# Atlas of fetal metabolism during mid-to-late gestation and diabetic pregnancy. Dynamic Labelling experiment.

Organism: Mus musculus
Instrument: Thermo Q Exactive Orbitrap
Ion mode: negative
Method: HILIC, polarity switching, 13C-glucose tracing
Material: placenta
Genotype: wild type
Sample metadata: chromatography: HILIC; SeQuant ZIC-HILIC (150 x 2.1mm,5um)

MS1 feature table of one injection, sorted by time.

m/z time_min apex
196.9276 11.19 4.3e4
287.0514 11.19 4.0e4
348.0413 11.19 3.3e4
118.9972 11.19 1.2e4
438.8455 11.19 1.2e4
321.0105 11.19 1.2e4
321.8943 11.19 1.1e4
392.0306 11.19 1.1e4
261.0067 11.19 9.7e3
117.0179 11.24 9.5e4
154.9972 11.24 9.4e4
224.9148 11.24 5.8e4
116.9815 11.24 4.7e4
368.9980 11.24 4.5e4
279.0719 11.24 3.2e4
333.0782 11.24 3.0e4
360.8679 11.24 2.5e4
200.9420 11.24 2.4e4
307.9942 11.24 2.3e4
199.1054 11.24 2.1e4
390.9800 11.24 2.1e4
305.0442 11.24 2.0e4
240.8886 11.24 1.5e4
166.0605 11.24 1.4e4
762.1672 11.29 8.6e4
369.5888 11.29 7.0e4
462.0654 11.29 4.9e4
784.1491 11.29 4.9e4
286.0124 11.29 3.6e4
326.0426 11.29 2.6e4
203.0483 11.29 2.3e4
806.1317 11.29 2.0e4
310.8768 11.29 2.0e4
334.8951 11.29 1.8e4
319.8981 11.29 1.7e4
398.8720 11.29 1.5e4
94.9824 11.29 1.4e4
214.9381 11.29 1.4e4
237.9314 11.29 1.3e4
338.8949 11.29 1.3e4
460.8277 11.29 1.1e4
220.8863 11.29 9.3e3
153.0656 11.35 7.7e4
554.0851 11.35 5.7e4
615.0900 11.35 3.9e4
240.8699 11.35 3.0e4
216.9274 11.35 2.7e4
134.8932 11.35 2.4e4
238.8690 11.35 2.2e4
237.8701 11.35 2.1e4
356.8971 11.35 1.6e4
218.9096 11.35 1.5e4
242.8721 11.35 1.4e4
99.0075 11.35 1.3e4
347.9866 11.35 1.1e4
312.9134 11.35 9.8e3
97.0281 11.35 9.4e3
422.0863 11.41 7.0e4
294.9029 11.41 2.3e4
199.9529 11.41 1.7e4
143.9142 11.41 1.6e4
209.0292 11.41 1.4e4
272.0883 11.41 1.1e4
327.9840 11.41 9.8e3
386.0323 11.46 1.9e5
162.9590 11.46 1.2e5
467.1068 11.46 4.6e4
486.0786 11.46 4.3e4
265.1472 11.46 4.2e4
211.1052 11.46 2.5e4
234.8713 11.46 2.1e4
258.9026 11.46 2.1e4
420.8538 11.46 2.0e4
196.8938 11.46 1.6e4
376.8598 11.46 1.6e4
408.0142 11.46 1.3e4
351.8593 11.46 1.2e4
78.9577 11.52 1.7e5
565.9455 11.52 1.4e5
228.9308 11.52 1.2e5
587.9274 11.52 5.7e4
559.9377 11.52 2.7e4
136.9607 11.52 2.7e4
362.0496 11.52 2.0e4
313.0033 11.52 1.9e4
755.0508 11.52 1.8e4
360.8865 11.52 1.8e4
215.0547 11.52 1.8e4
264.9077 11.52 1.8e4
302.0510 11.52 1.6e4
277.9238 11.52 1.4e4
305.2148 11.52 1.2e4
172.9277 11.52 1.2e4
103.9975 11.52 1.2e4
234.9127 11.58 1.8e5
204.0325 11.58 1.8e5
336.8974 11.58 1.4e5
252.9235 11.58 1.2e5
248.0226 11.58 1.1e5
312.8903 11.58 6.9e4
583.1002 11.58 5.6e4
126.0546 11.58 5.3e4
396.8638 11.58 3.6e4
330.9012 11.58 2.8e4
294.8797 11.58 2.5e4
581.9203 11.58 2.4e4
235.9123 11.58 2.3e4
170.0446 11.58 2.3e4
231.9912 11.58 2.2e4
291.1992 11.58 1.8e4
236.9099 11.58 1.8e4
217.9880 11.58 1.7e4
94.9824 11.58 1.6e4
474.8404 11.58 1.5e4
609.9093 11.58 1.5e4
230.0119 11.58 1.2e4
175.9451 11.58 1.2e4
313.8898 11.58 1.2e4
597.0797 11.58 1.2e4
315.8846 11.58 1.2e4
382.8501 11.58 1.1e4
297.1522 11.58 1.0e4
601.0071 11.63 1.3e5
146.0445 11.63 8.9e4
622.9891 11.63 7.8e4
273.8825 11.63 5.6e4
402.9937 11.63 4.0e4
218.0296 11.63 3.9e4
585.0455 11.63 3.9e4
174.0396 11.63 3.5e4
380.8605 11.63 2.3e4
256.8949 11.63 2.0e4
295.9655 11.63 1.8e4
414.8744 11.63 1.5e4
436.8265 11.63 1.4e4
229.0707 11.63 1.1e4
357.8830 11.63 1.0e4
458.8384 11.63 1.0e4
139.9741 11.63 1.0e4
166.0459 11.63 8.9e3
350.8593 11.69 4.3e4
411.0884 11.69 2.1e4
377.9818 11.69 2.0e4
123.0438 11.69 1.1e4
510.8747 11.69 9.5e3
246.9909 11.74 7.0e4
249.0246 11.74 4.4e4
457.6012 11.74 4.1e4
145.0128 11.74 3.8e4
916.2107 11.74 3.8e4
161.0078 11.74 3.3e4
136.9900 11.74 2.0e4
187.0235 11.74 2.0e4
189.0756 11.74 1.7e4
376.0986 11.74 1.4e4
345.1267 11.80 1.7e5
244.1656 11.80 6.9e4
367.1085 11.80 6.2e4
421.1217 11.80 3.3e4
201.0869 11.80 2.8e4
127.0387 11.80 2.4e4
443.1037 11.80 2.3e4
171.0285 11.80 1.8e4
201.0757 11.80 1.6e4
519.0455 11.85 6.2e4
507.1789 11.85 4.8e4
154.0608 11.85 4.0e4
145.0895 11.85 3.1e4
127.0023 11.85 1.9e4
173.0442 11.85 1.9e4
361.1010 11.85 1.9e4
156.0652 11.85 1.8e4
529.1608 11.85 1.8e4
408.8894 11.85 1.6e4
240.1425 11.85 1.2e4
291.0543 11.91 1.5e5
353.1770 11.91 1.3e5
356.1849 11.91 8.9e4
419.1488 11.91 8.9e4
251.0617 11.91 8.7e4
146.0940 11.91 8.5e4
287.0382 11.91 8.4e4
334.1408 11.91 7.8e4
143.0812 11.91 7.3e4
433.1433 11.91 6.7e4
181.0580 11.91 6.6e4
269.0723 11.91 5.3e4
427.0071 11.91 5.3e4
223.0869 11.91 5.2e4
459.1413 11.91 5.2e4
307.0281 11.91 4.8e4
455.1259 11.91 3.9e4
267.0358 11.91 3.8e4
448.9891 11.91 3.6e4
397.0393 11.91 3.3e4
329.1587 11.91 3.3e4
379.0290 11.91 3.2e4
238.1074 11.91 3.2e4
408.9964 11.91 3.1e4
141.0656 11.91 3.1e4
343.0332 11.91 2.8e4
435.1224 11.91 2.8e4
229.0795 11.91 2.8e4
301.0645 11.91 2.6e4
308.0985 11.91 2.6e4
201.0635 11.91 2.5e4
205.0761 11.91 2.4e4
345.0586 11.91 2.4e4
379.0416 11.91 2.3e4
327.0480 11.91 2.3e4
504.9838 11.91 2.2e4
363.0273 11.91 2.2e4
96.9834 11.91 2.2e4
165.0630 11.91 2.2e4
281.0301 11.91 2.1e4
349.0300 11.91 2.0e4
385.0156 11.91 1.9e4
466.9998 11.91 1.8e4
475.1145 11.91 1.8e4
263.0672 11.91 1.8e4
381.2018 11.91 1.6e4
476.1435 11.91 1.6e4
303.0121 11.91 1.5e4
389.0228 11.91 1.4e4
283.0414 11.91 1.4e4
386.1809 11.91 1.4e4
492.8640 11.91 1.3e4
250.0359 11.91 1.2e4
468.9890 11.91 1.2e4
200.9500 11.91 1.2e4
235.1329 11.91 1.2e4
461.1585 11.91 1.1e4
122.0315 11.91 1.1e4
175.0600 11.91 1.0e4
307.1503 11.91 1.0e4
180.0653 11.91 9.6e3
115.9193 11.96 1.0e5
357.0257 11.96 7.8e4
457.0188 11.96 5.5e4
300.0545 11.96 4.8e4
145.1024 11.96 4.8e4
374.1330 11.96 4.3e4
327.0306 11.96 3.7e4
199.0686 11.96 2.9e4
440.1046 11.96 2.8e4
225.0822 11.96 2.6e4
186.1123 11.96 2.3e4
488.9813 11.96 2.2e4
365.0150 11.96 2.0e4
230.0748 11.96 1.8e4
479.0001 11.96 1.8e4
525.1124 11.96 1.6e4
263.0797 11.96 1.6e4
477.1069 11.96 1.5e4
241.0852 11.96 1.5e4
296.0073 11.96 1.4e4
482.9739 11.96 1.4e4
236.1238 11.96 1.3e4
227.0917 11.96 1.3e4
264.1597 11.96 1.1e4
260.1284 11.96 1.1e4
152.0009 11.96 1.1e4
146.9860 11.96 1.1e4
447.9931 11.96 9.5e3
203.0557 12.02 4.4e4
99.9244 12.02 3.4e4
337.1847 12.02 3.2e4
372.9996 12.02 3.0e4
170.0809 12.02 2.3e4
194.0898 12.02 2.2e4
277.9306 12.02 1.4e4
526.9661 12.02 1.1e4
269.1025 12.02 9.1e3
257.9239 12.07 5.3e4
397.0181 12.07 2.3e4
210.0848 12.07 1.5e4
96.9869 12.07 1.1e4
258.9202 12.13 2.0e5
192.9102 12.13 8.1e4
276.9310 12.13 8.0e4
196.9021 12.13 5.8e4
114.9327 12.13 5.0e4
196.9089 12.13 2.0e4
201.0393 12.13 1.9e4
94.9823 12.13 1.8e4
155.0700 12.13 1.3e4
377.1410 12.13 1.2e4
357.8829 12.13 1.2e4
355.0969 12.13 1.2e4
133.9903 12.13 1.2e4
198.9353 12.13 1.1e4
178.9018 12.13 1.1e4
313.9301 12.19 1.5e4
341.1906 12.24 1.7e5
292.8907 12.24 1.0e5
234.9206 12.24 5.0e4
294.8873 12.24 1.3e4
173.9562 12.30 2.0e5
174.9534 12.30 1.3e5
156.9428 12.30 9.1e4
233.9232 12.30 8.0e4
337.0260 12.30 3.2e4
377.0360 12.30 2.2e4
476.9948 12.30 2.1e4
293.8903 12.30 1.9e4
363.1726 12.30 1.9e4
199.0601 12.30 1.6e4
357.0160 12.30 1.5e4
329.0706 12.30 1.2e4
156.0765 12.35 2.1e5
391.1788 12.35 1.7e5
384.1910 12.35 1.7e5
293.0625 12.35 1.7e5
301.0497 12.35 1.7e5
155.9455 12.35 1.5e5
347.2148 12.35 1.1e5
362.1468 12.35 9.0e4
211.0591 12.35 8.9e4
521.3259 12.35 8.2e4
174.1005 12.35 7.7e4
231.0619 12.35 6.7e4
413.1605 12.35 6.4e4
485.0243 12.35 6.2e4
279.0678 12.35 6.1e4
315.0442 12.35 5.1e4
317.0235 12.35 5.0e4
194.0325 12.35 4.5e4
271.0806 12.35 4.5e4
310.9013 12.35 4.4e4
455.0134 12.35 4.4e4
341.0419 12.35 4.1e4
251.0518 12.35 3.9e4
343.0622 12.35 3.9e4
385.1708 12.35 3.8e4
384.1287 12.35 3.6e4
407.1525 12.35 3.3e4
355.0544 12.35 3.3e4
489.1554 12.35 3.1e4
407.0474 12.35 3.1e4
365.1904 12.35 2.9e4
284.0709 12.35 2.6e4
233.0588 12.35 2.5e4
497.1424 12.35 2.4e4
295.0416 12.35 2.2e4
347.0682 12.35 2.2e4
407.0140 12.35 2.1e4
136.9349 12.35 1.9e4
371.0389 12.35 1.9e4
209.0800 12.35 1.8e4
187.0600 12.35 1.7e4
251.0933 12.35 1.7e4
424.1211 12.35 1.5e4
257.0859 12.35 1.3e4
185.1170 12.35 1.3e4
114.9567 12.35 1.3e4
244.0783 12.35 1.1e4
165.0180 12.40 1.3e5
209.0080 12.40 1.0e5
286.9112 12.40 6.9e4
388.8905 12.40 3.2e4
385.0320 12.40 1.7e4
391.0319 12.40 1.6e4
246.0563 12.40 1.4e4
268.9006 12.40 1.3e4
461.1586 12.40 1.3e4
144.0652 12.40 1.3e4
209.9330 12.40 1.2e4
414.8870 12.40 1.0e4
226.1075 12.40 1.0e4
284.0233 12.40 9.0e3
286.0560 12.46 6.1e4
538.1359 12.51 8.3e4
294.9925 12.51 5.9e4
560.1176 12.51 4.8e4
516.1541 12.51 4.5e4
408.8999 12.51 2.3e4
127.9467 12.51 1.4e4
414.8741 12.51 1.3e4
128.0703 12.51 1.3e4
86.0233 12.51 1.2e4
140.9849 12.51 1.1e4
386.0069 12.57 2.2e5
663.1118 12.57 2.0e5
424.0347 12.57 1.6e5
358.0170 12.57 1.6e5
196.0602 12.57 1.3e5
172.0601 12.57 1.1e5
502.0116 12.57 1.0e5
379.9988 12.57 9.3e4
462.0021 12.57 7.5e4
553.1303 12.57 7.1e4
401.9807 12.57 6.8e4
380.0275 12.57 6.5e4
440.0070 12.57 6.1e4
407.9888 12.57 6.0e4
523.9930 12.57 5.5e4
575.1122 12.57 5.0e4
140.0703 12.57 4.9e4
440.0198 12.57 4.2e4
423.0381 12.57 4.2e4
